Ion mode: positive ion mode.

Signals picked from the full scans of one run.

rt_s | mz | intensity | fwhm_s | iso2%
873 | 639.117 | 5.5e1 | 11 | -
873 | 502.728 | 5.0e1 | 6 | -
873 | 536.190 | 3.7e1 | 13 | -
873 | 781.325 | 3.5e1 | 12 | -
873 | 493.221 | 3.1e1 | 7 | -
873 | 521.221 | 2.4e1 | 7 | -
873 | 737.402 | 2.2e1 | 4 | -
874 | 1023.456 | 9.9e1 | 8 | -
874 | 527.236 | 5.1e1 | 11 | -
874 | 510.229 | 2.8e1 | 3 | -
874 | 1121.378 | 2.8e1 | 10 | 81
874 | 513.223 | 2.6e1 | 6 | -
874 | 485.282 | 2.4e1 | 6 | -
874 | 1022.461 | 8.8e1 | 7 | -
874 | 502.219 | 8.3e1 | 10 | -
874 | 512.230 | 5.8e1 | 7 | -
874 | 758.500 | 3.5e1 | 4 | -
874 | 949.522 | 2.6e1 | 9 | -
874 | 679.413 | 2.3e1 | 5 | -
875 | 1503.712 | 5.0e1 | 4 | -
875 | 484.273 | 4.7e1 | 9 | -
875 | 1020.449 | 2.2e1 | 6 | -
875 | 493.214 | 3.1e1 | 5 | -
875 | 782.312 | 2.2e1 | 8 | -
876 | 511.733 | 4.6e1 | 5 | -
876 | 685.118 | 3.8e1 | 6 | -
876 | 1043.440 | 3.4e1 | 15 | -
876 | 506.466 | 2.6e1 | 22 | -
876 | 291.109 | 2.5e1 | 11 | -
877 | 967.543 | 9.4e1 | 9 | -
877 | 527.230 | 4.9e1 | 6 | -
877 | 780.317 | 2.4e1 | 4 | -
878 | 543.186 | 3.3e1 | 19 | -
878 | 508.280 | 2.6e1 | 5 | -
878 | 503.225 | 3.8e1 | 6 | -
879 | 542.196 | 5.1e1 | 12 | -
879 | 314.278 | 4.9e1 | 8 | -
879 | 641.113 | 3.8e1 | 9 | -
879 | 721.379 | 3.4e1 | 3 | -
879 | 636.300 | 2.7e1 | 4 | -
879 | 607.188 | 2.7e1 | 5 | -
879 | 1025.462 | 2.5e1 | 3 | -
880 | 271.095 | 8.3e1 | 5 | -
880 | 655.342 | 3.3e1 | 4 | -
880 | 767.458 | 2.3e1 | 4 | -
880 | 606.580 | 2.2e1 | 4 | -
880 | 617.419 | 5.5e1 | 6 | -
880 | 639.126 | 4.6e1 | 10 | -
880 | 691.440 | 4.2e1 | 6 | -
880 | 600.409 | 3.7e1 | 5 | -
880 | 724.373 | 3.2e1 | 3 | -
880 | 949.522 | 2.5e1 | 3 | -
880 | 741.496 | 2.5e1 | 6 | -
880 | 625.813 | 2.2e1 | 4 | -
880 | 674.439 | 2.2e1 | 9 | -
881 | 754.504 | 6.7e1 | 5 | -
881 | 624.314 | 5.4e1 | 5 | -
881 | 755.497 | 3.1e1 | 4 | -
881 | 1247.631 | 2.9e1 | 2 | -
881 | 625.318 | 8.2e1 | 5 | -
881 | 383.186 | 5.5e1 | 5 | -
881 | 527.239 | 3.7e1 | 3 | -
881 | 665.352 | 3.5e1 | 3 | -
881 | 291.607 | 3.0e1 | 5 | -
881 | 625.823 | 2.6e1 | 4 | -
881 | 335.257 | 2.2e1 | 4 | -
881 | 634.411 | 2.2e1 | 4 | -
882 | 547.392 | 5.7e1 | 5 | -
882 | 705.384 | 5.5e1 | 6 | -
882 | 543.194 | 4.7e1 | 3 | -
882 | 633.413 | 3.3e1 | 3 | -
882 | 182.964 | 3.0e1 | 9 | -
882 | 616.406 | 2.5e1 | 9 | -
882 | 608.609 | 2.4e1 | 16 | -
882 | 431.230 | 2.3e1 | 4 | -
882 | 624.823 | 3.0e1 | 8 | -
882 | 620.605 | 2.3e1 | 8 | -
883 | 673.422 | 3.5e1 | 8 | -
883 | 967.556 | 8.3e1 | 5 | -
883 | 685.126 | 2.8e1 | 3 | -
884 | 145.955 | 2.8e1 | 8 | -
884 | 554.549 | 2.3e1 | 7 | -
884 | 580.581 | 2.3e1 | 9 | -
884 | 312.264 | 4.3e1 | 7 | -
884 | 186.981 | 2.9e1 | 24 | -
885 | 968.552 | 5.3e1 | 14 | -
885 | 243.885 | 4.6e1 | 7 | -
885 | 537.196 | 2.7e1 | 5 | -
885 | 284.913 | 2.3e1 | 4 | -
885 | 550.530 | 2.3e1 | 2 | -
885 | 534.497 | 2.3e1 | 4 | -
885 | 566.563 | 2.3e1 | 4 | -
885 | 1023.472 | 4.7e1 | 5 | -
885 | 541.391 | 3.5e1 | 6 | -
885 | 291.614 | 3.3e1 | 5 | -
885 | 606.592 | 2.3e1 | 5 | -
885 | 610.627 | 2.2e1 | 6 | -
886 | 726.487 | 6.3e1 | 5 | -
886 | 641.125 | 4.2e1 | 9 | -
886 | 541.385 | 3.8e1 | 4 | -
886 | 604.581 | 2.6e1 | 5 | -
886 | 576.542 | 2.2e1 | 3 | -
886 | 580.212 | 2.2e1 | 6 | -
886 | 508.487 | 2.1e1 | 6 | -
886 | 703.449 | 2.2e1 | 5 | -
887 | 673.432 | 4.3e1 | 8 | -
887 | 990.529 | 2.6e1 | 4 | -
887 | 529.247 | 2.5e1 | 4 | -
887 | 520.490 | 2.3e1 | 6 | -
887 | 354.333 | 4.3e1 | 4 | -
887 | 512.221 | 3.1e1 | 5 | -
887 | 182.963 | 2.8e1 | 4 | -
887 | 376.316 | 2.7e1 | 3 | -
887 | 496.487 | 2.4e1 | 2 | -
887 | 531.398 | 2.2e1 | 3 | -
888 | 727.482 | 2.9e1 | 4 | -
888 | 509.417 | 6.0e1 | 4 | -
888 | 482.463 | 2.4e1 | 7 | -
889 | 184.989 | 6.6e1 | 5 | -
889 | 454.224 | 4.6e1 | 5 | -
889 | 989.544 | 4.1e1 | 3 | -
889 | 112.517 | 4.1e1 | 3 | -
889 | 868.570 | 3.5e1 | 5 | -
889 | 552.548 | 2.3e1 | 5 | -
889 | 851.536 | 2.3e1 | 2 | -
889 | 455.222 | 2.2e1 | 5 | -
889 | 492.454 | 2.9e1 | 4 | -
890 | 968.543 | 2.3e1 | 6 | -
890 | 1023.475 | 3.8e1 | 2 | -
890 | 522.509 | 2.9e1 | 5 | -
890 | 564.543 | 2.8e1 | 5 | -
890 | 284.913 | 2.7e1 | 3 | -
890 | 715.194 | 2.3e1 | 8 | -
891 | 620.606 | 3.1e1 | 7 | -
891 | 291.612 | 2.5e1 | 5 | -
891 | 594.599 | 2.4e1 | 7 | -
891 | 550.524 | 2.3e1 | 4 | -
891 | 466.262 | 6.6e1 | 5 | -
891 | 592.570 | 2.9e1 | 7 | -
891 | 352.177 | 2.4e1 | 4 | -
891 | 265.251 | 2.3e1 | 5 | -
891 | 622.637 | 2.3e1 | 8 | -
892 | 270.099 | 5.7e1 | 5 | -
892 | 145.959 | 2.6e1 | 5 | -
892 | 590.551 | 2.1e1 | 3 | -
892 | 989.531 | 3.7e1 | 6 | -
892 | 450.281 | 3.7e1 | 6 | -
892 | 182.961 | 3.3e1 | 3 | -
892 | 620.621 | 2.8e1 | 4 | -
892 | 566.566 | 2.8e1 | 5 | -
892 | 482.473 | 2.3e1 | 5 | -
892 | 636.635 | 2.3e1 | 5 | -
893 | 617.412 | 3.1e1 | 4 | -
893 | 536.516 | 2.8e1 | 13 | -
893 | 496.479 | 2.6e1 | 4 | -
893 | 510.513 | 2.5e1 | 5 | -
893 | 648.637 | 2.3e1 | 6 | -
893 | 1013.525 | 2.2e1 | 7 | -
893 | 624.645 | 2.1e1 | 6 | -
894 | 622.624 | 3.3e1 | 5 | -
894 | 599.414 | 3.3e1 | 5 | -
894 | 609.191 | 2.8e1 | 5 | -
894 | 223.991 | 2.7e1 | 9 | -
894 | 682.159 | 2.3e1 | 5 | -
894 | 633.410 | 2.3e1 | 10 | -
894 | 689.126 | 2.2e1 | 2 | -
894 | 186.978 | 4.2e1 | 6 | -
894 | 534.504 | 2.6e1 | 7 | -
894 | 538.202 | 2.3e1 | 10 | -
894 | 618.605 | 2.3e1 | 6 | -
894 | 691.460 | 2.1e1 | 6 | -
895 | 449.263 | 8.3e1 | 28 | -
895 | 1025.486 | 3.6e1 | 4 | -
895 | 687.137 | 3.2e1 | 4 | -
895 | 562.540 | 3.1e1 | 9 | -
895 | 1023.469 | 3.0e1 | 5 | -
895 | 590.566 | 2.6e1 | 6 | -
895 | 506.474 | 3.3e1 | 9 | -
896 | 584.239 | 2.1e1 | 4 | -
896 | 608.604 | 2.4e1 | 8 | -
897 | 566.558 | 2.7e1 | 5 | -
897 | 632.617 | 2.6e1 | 6 | -
897 | 304.974 | 4.6e1 | 21 | -
897 | 641.132 | 3.1e1 | 18 | -
897 | 576.544 | 2.5e1 | 4 | -
898 | 182.966 | 3.7e1 | 4 | -
898 | 598.439 | 3.1e1 | 5 | -
898 | 604.573 | 2.6e1 | 7 | -
898 | 616.570 | 2.1e1 | 9 | -
898 | 1025.472 | 3.7e1 | 4 | -
898 | 715.203 | 2.8e1 | 7 | -
898 | 291.617 | 2.6e1 | 12 | -
898 | 624.633 | 2.5e1 | 4 | -
898 | 647.439 | 2.2e1 | 6 | -
898 | 602.560 | 2.2e1 | 10 | -
898 | 824.544 | 2.1e1 | 8 | -
899 | 284.912 | 3.7e1 | 18 | -
899 | 335.161 | 3.7e1 | 3 | -
899 | 336.328 | 3.6e1 | 3 | -
899 | 524.518 | 3.2e1 | 4 | -
899 | 546.503 | 2.7e1 | 9 | -
899 | 539.194 | 6.9e1 | 12 | -
899 | 617.419 | 2.7e1 | 7 | -
899 | 560.514 | 2.7e1 | 6 | -
899 | 545.193 | 2.2e1 | 10 | -
900 | 281.247 | 3.6e1 | 4 | -
900 | 970.582 | 3.5e1 | 3 | -
900 | 592.570 | 2.9e1 | 4 | -
900 | 790.527 | 2.6e1 | 6 | -
900 | 568.587 | 2.3e1 | 5 | -
900 | 239.235 | 2.1e1 | 4 | -
900 | 485.286 | 9.2e1 | 32 | -
900 | 969.567 | 5.2e1 | 18 | -
900 | 843.432 | 2.9e1 | 4 | -
900 | 341.163 | 2.8e1 | 4 | -
900 | 639.148 | 2.6e1 | 9 | -
900 | 512.518 | 2.4e1 | 9 | -
900 | 615.411 | 2.3e1 | 5 | -
901 | 566.569 | 4.0e1 | 3 | -
901 | 269.068 | 3.2e1 | 2 | -
901 | 634.625 | 3.0e1 | 13 | -
901 | 245.229 | 2.7e1 | 3 | -
901 | 526.527 | 2.5e1 | 10 | -
901 | 734.447 | 2.2e1 | 3 | -
901 | 664.673 | 2.1e1 | 5 | -
901 | 336.331 | 3.5e1 | 5 | -
901 | 627.345 | 3.5e1 | 6 | -
901 | 667.366 | 3.4e1 | 3 | -
901 | 165.989 | 3.3e1 | 5 | -
901 | 594.590 | 3.3e1 | 4 | -
901 | 620.610 | 3.2e1 | 8 | -
901 | 499.323 | 3.2e1 | 3 | -
901 | 385.200 | 2.9e1 | 6 | -
901 | 138.980 | 2.7e1 | 10 | -
901 | 315.270 | 2.2e1 | 4 | -
902 | 243.886 | 8.8e1 | 17 | -
902 | 165.994 | 3.8e1 | 4 | -
902 | 714.480 | 2.9e1 | 4 | -
902 | 468.276 | 2.8e1 | 3 | -
902 | 117.959 | 2.3e1 | 3 | -
902 | 688.664 | 2.1e1 | 4 | -
902 | 606.584 | 4.4e1 | 6 | -
902 | 245.880 | 4.2e1 | 19 | -
902 | 618.606 | 3.6e1 | 7 | -
902 | 608.605 | 3.3e1 | 3 | -
902 | 636.630 | 2.9e1 | 5 | -
902 | 638.649 | 2.7e1 | 11 | -
903 | 522.500 | 3.2e1 | 21 | -
903 | 648.640 | 3.0e1 | 5 | -
903 | 559.385 | 2.8e1 | 6 | -
903 | 110.019 | 2.2e1 | 20 | -
903 | 709.132 | 2.2e1 | 5 | -
903 | 1013.532 | 3.5e1 | 10 | -
903 | 598.461 | 3.4e1 | 3 | -
903 | 506.250 | 3.2e1 | 5 | -
903 | 568.580 | 2.9e1 | 2 | -
903 | 738.471 | 2.1e1 | 3 | -
903 | 610.630 | 2.1e1 | 6 | -
904 | 991.545 | 8.8e1 | 21 | -
904 | 621.267 | 7.2e1 | 4 | -
904 | 643.243 | 5.0e1 | 4 | -
904 | 610.272 | 4.6e1 | 3 | -
904 | 603.416 | 3.1e1 | 5 | -
904 | 773.520 | 2.9e1 | 12 | -
904 | 831.517 | 2.3e1 | 5 | -
904 | 969.572 | 5.1e1 | 14 | -
904 | 509.275 | 4.5e1 | 21 | -
904 | 304.975 | 3.4e1 | 3 | -
904 | 731.503 | 3.2e1 | 6 | -
904 | 506.467 | 2.8e1 | 5 | -
904 | 662.648 | 2.5e1 | 4 | -
904 | 574.528 | 2.5e1 | 4 | -
905 | 713.481 | 7.2e1 | 7 | -
905 | 737.466 | 7.1e1 | 4 | -
905 | 101.506 | 4.4e1 | 17 | -
905 | 714.494 | 3.7e1 | 3 | -
905 | 767.452 | 3.5e1 | 8 | -
905 | 599.420 | 3.5e1 | 8 | -
905 | 758.539 | 2.3e1 | 5 | -
905 | 337.277 | 2.3e1 | 5 | -
905 | 140.995 | 9.1e1 | 50 | -
905 | 730.510 | 5.4e1 | 8 | -
905 | 551.428 | 5.0e1 | 7 | -
905 | 496.489 | 3.4e1 | 7 | -
905 | 265.251 | 3.0e1 | 5 | -
905 | 291.266 | 2.9e1 | 4 | -
905 | 632.611 | 2.7e1 | 4 | -
905 | 715.196 | 2.4e1 | 8 | -
905 | 433.239 | 2.3e1 | 5 | -
905 | 989.532 | 2.1e1 | 4 | -
906 | 593.577 | 2.7e1 | 8 | -
906 | 357.294 | 2.7e1 | 3 | -
906 | 582.590 | 2.6e1 | 7 | -
906 | 620.600 | 3.2e1 | 5 | -
906 | 117.962 | 2.6e1 | 22 | -
906 | 649.644 | 2.4e1 | 17 | -
906 | 480.452 | 2.3e1 | 8 | -
906 | 660.639 | 2.2e1 | 11 | -
907 | 582.232 | 3.2e1 | 5 | -
907 | 239.239 | 3.2e1 | 18 | -
907 | 510.398 | 2.8e1 | 3 | -
907 | 138.977 | 2.8e1 | 6 | -
907 | 580.210 | 4.2e1 | 20 | -
907 | 594.589 | 4.0e1 | 4 | -
907 | 508.496 | 3.7e1 | 4 | -
907 | 554.563 | 2.9e1 | 5 | -
907 | 484.480 | 2.1e1 | 6 | -
907 | 553.544 | 2.1e1 | 5 | -
908 | 447.254 | 4.0e1 | 4 | -
908 | 622.617 | 3.9e1 | 12 | -
908 | 1025.488 | 3.6e1 | 4 | -
908 | 594.599 | 3.5e1 | 13 | -
908 | 559.376 | 3.3e1 | 6 | -
908 | 304.979 | 3.1e1 | 6 | -
908 | 520.483 | 3.0e1 | 14 | -
908 | 591.570 | 2.3e1 | 5 | -
908 | 115.965 | 6.5e1 | 38 | -
908 | 453.786 | 2.9e1 | 4 | -
908 | 662.660 | 2.7e1 | 11 | -
908 | 709.112 | 2.6e1 | 10 | -
908 | 544.483 | 2.5e1 | 3 | -
908 | 535.504 | 2.5e1 | 10 | -
908 | 530.246 | 2.5e1 | 11 | -
909 | 534.501 | 3.7e1 | 14 | -
909 | 138.981 | 3.3e1 | 6 | -
910 | 467.271 | 8.5e1 | 7 | -
910 | 243.884 | 8.1e1 | 3 | -
910 | 568.574 | 3.1e1 | 3 | -
910 | 614.568 | 2.6e1 | 7 | -
910 | 658.622 | 2.2e1 | 6 | -
910 | 569.581 | 2.2e1 | 8 | -
910 | 182.962 | 6.4e1 | 23 | -
910 | 509.281 | 4.7e1 | 8 | -
910 | 618.597 | 3.8e1 | 4 | -
910 | 678.474 | 3.2e1 | 4 | -
910 | 114.015 | 3.2e1 | 31 | -
910 | 634.633 | 3.2e1 | 5 | -
910 | 381.211 | 3.0e1 | 3 | -
910 | 516.343 | 2.9e1 | 5 | -
910 | 650.651 | 2.8e1 | 4 | -
910 | 660.647 | 2.5e1 | 8 | -
911 | 617.416 | 6.3e1 | 4 | -
911 | 601.415 | 3.8e1 | 3 | -
911 | 560.512 | 3.5e1 | 11 | -
911 | 630.590 | 2.7e1 | 7 | -
911 | 644.607 | 2.6e1 | 8 | -
911 | 545.205 | 2.5e1 | 9 | -
911 | 544.204 | 2.5e1 | 4 | -
911 | 616.577 | 2.4e1 | 4 | -
911 | 515.354 | 5.4e1 | 8 | -
911 | 599.408 | 4.9e1 | 5 | -
911 | 606.597 | 4.2e1 | 12 | -
911 | 560.522 | 3.1e1 | 6 | -
911 | 799.537 | 3.0e1 | 7 | -
911 | 616.393 | 2.6e1 | 3 | -
911 | 156.993 | 2.3e1 | 13 | -
912 | 576.542 | 4.9e1 | 11 | -
912 | 145.957 | 4.8e1 | 16 | -
912 | 633.416 | 4.4e1 | 4 | -
912 | 522.502 | 4.1e1 | 9 | -
912 | 494.463 | 3.1e1 | 6 | -
912 | 609.192 | 2.9e1 | 7 | -
912 | 539.534 | 2.6e1 | 22 | -
912 | 684.147 | 2.5e1 | 9 | -
912 | 636.421 | 2.4e1 | 3 | -
912 | 871.506 | 8.8e1 | 4 | -
912 | 568.564 | 3.2e1 | 4 | -
912 | 992.568 | 3.0e1 | 6 | -
912 | 602.553 | 2.8e1 | 4 | -
912 | 496.481 | 2.6e1 | 5 | -
912 | 544.485 | 2.5e1 | 6 | -
912 | 256.913 | 2.4e1 | 13 | -
913 | 529.251 | 7.8e1 | 14 | -
913 | 648.634 | 3.4e1 | 4 | -
913 | 146.978 | 3.1e1 | 5 | -
913 | 100.957 | 2.8e1 | 28 | -
913 | 674.661 | 2.6e1 | 9 | -
913 | 554.558 | 4.5e1 | 3 | -
913 | 540.552 | 3.6e1 | 10 | -
913 | 677.476 | 2.8e1 | 5 | -
913 | 588.546 | 2.8e1 | 8 | -
913 | 670.625 | 2.4e1 | 5 | -
913 | 537.525 | 2.4e1 | 5 | -
914 | 824.549 | 5.2e1 | 10 | -
914 | 266.120 | 4.4e1 | 4 | -
914 | 245.881 | 3.8e1 | 23 | -
914 | 101.008 | 3.6e1 | 38 | -
914 | 572.522 | 2.3e1 | 7 | -
914 | 544.498 | 2.2e1 | 8 | -
914 | 272.118 | 2.9e1 | 5 | -
914 | 589.547 | 2.7e1 | 4 | -
915 | 165.991 | 4.8e1 | 28 | -
915 | 799.531 | 3.4e1 | 7 | -
915 | 574.528 | 3.2e1 | 7 | -
915 | 630.580 | 2.3e1 | 3 | -
915 | 526.533 | 3.7e1 | 14 | -
915 | 602.563 | 3.3e1 | 5 | -
915 | 494.473 | 3.3e1 | 5 | -
915 | 605.576 | 2.7e1 | 5 | -
916 | 566.570 | 4.9e1 | 4 | -
